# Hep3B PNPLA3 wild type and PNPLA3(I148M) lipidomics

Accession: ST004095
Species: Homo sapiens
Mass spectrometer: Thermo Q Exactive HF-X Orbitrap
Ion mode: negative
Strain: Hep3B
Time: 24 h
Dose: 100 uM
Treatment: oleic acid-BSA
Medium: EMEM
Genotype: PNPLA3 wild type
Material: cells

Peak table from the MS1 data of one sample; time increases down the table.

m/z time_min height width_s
506.9817 19.62 4.6e4 44
229.9052 19.63 8.8e4 49
580.5756 19.63 8.4e4 90
1611.9651 19.63 6.8e4 9
213.9105 19.63 6.5e4 20
557.5031 19.63 4.2e4 19
1537.9614 19.63 4.0e4 9
667.6237 19.65 8.5e4 67
542.4861 19.65 5.0e4 33
556.8808 19.65 4.8e4 8
529.4713 19.65 4.3e4 38
726.5023 19.66 1.6e5 11
239.0922 19.66 8.2e4 140
1013.8263 19.66 4.9e4 25
472.0818 19.66 4.0e4 12
484.9998 19.68 1.4e5 344
207.0883 19.68 6.8e4 93
776.5457 19.68 4.3e4 16
462.8796 19.68 4.3e4 16
848.7716 19.69 2.9e5 5
219.8782 19.69 1.2e5 25
216.8792 19.69 1.1e5 29
1502.0026 19.69 5.1e4 18
265.9506 19.69 4.5e4 30
212.9646 19.69 4.1e4 13
1480.0232 19.71 1.8e5 12
249.0357 19.71 1.8e5 6
250.1082 19.71 9.7e4 12
214.4826 19.71 9.5e4 30
1416.9973 19.71 8.3e4 13
248.9844 19.71 7.4e4 15
435.8938 19.71 5.0e4 38
645.1503 19.71 3.9e4 50
446.9057 19.72 2.1e5 32
247.8199 19.72 8.7e4 11
876.8011 19.72 6.9e4 4
248.9929 19.72 6.2e4 21
873.7183 19.72 6.0e4 7
1389.9771 19.72 5.4e4 10
356.1441 19.72 4.5e4 13
239.9026 19.72 4.2e4 40
214.4858 19.74 7.5e4 11
394.8920 19.74 6.1e4 12
874.7874 19.74 5.4e4 9
396.9675 19.74 5.1e4 16
248.7137 19.74 4.2e4 5
302.8307 19.74 3.9e4 37
378.9183 19.75 3.5e5 34
1442.0104 19.75 1.6e5 10
211.0972 19.75 8.3e4 19
486.9966 19.75 6.2e4 13
372.9016 19.75 5.7e4 12
248.9358 19.75 5.6e4 4
297.0589 19.75 5.0e4 38
249.0320 19.76 1.9e5 19
238.9315 19.76 1.4e5 34
304.9139 19.76 9.1e4 14
949.7498 19.76 6.2e4 9
330.9933 19.76 5.6e4 13
298.9573 19.76 5.4e4 15
396.8909 19.76 4.5e4 12
1415.9944 19.78 9.8e4 12
368.8893 19.78 5.4e4 15
226.9714 19.78 4.1e4 23
326.9043 19.78 4.1e4 7
334.9972 19.80 1.8e5 14
306.9189 19.80 1.5e5 32
386.9396 19.80 5.9e4 30
266.9323 19.80 5.2e4 23
387.1024 19.80 4.7e4 17
332.9218 19.81 1.6e5 13
248.8912 19.81 1.6e5 16
1294.1243 19.81 8.4e4 5
280.9665 19.81 5.6e4 13
727.5998 19.81 4.7e4 25
265.1477 19.81 4.3e4 51
439.8881 19.81 4.0e4 16
326.1873 19.81 3.9e4 31
371.0447 19.81 3.9e4 12
328.9802 19.81 3.9e4 13
452.9226 19.83 3.6e5 33
400.9090 19.83 1.3e5 32
514.8931 19.83 1.3e5 31
536.8840 19.83 1.2e5 17
248.9404 19.83 1.0e5 35
1468.0249 19.83 7.3e4 7
442.8938 19.83 7.2e4 21
308.9160 19.83 6.1e4 15
357.0112 19.83 6.0e4 14
371.9007 19.83 5.7e4 12
464.9547 19.83 4.8e4 22
436.8775 19.83 3.9e4 7
504.9365 19.84 2.0e5 9
656.8850 19.84 1.1e5 7
468.8963 19.84 9.9e4 17
538.9593 19.84 9.2e4 14
582.8804 19.84 6.4e4 20
436.9491 19.84 6.0e4 31
367.9607 19.84 5.7e4 14
556.8803 19.84 5.5e4 5
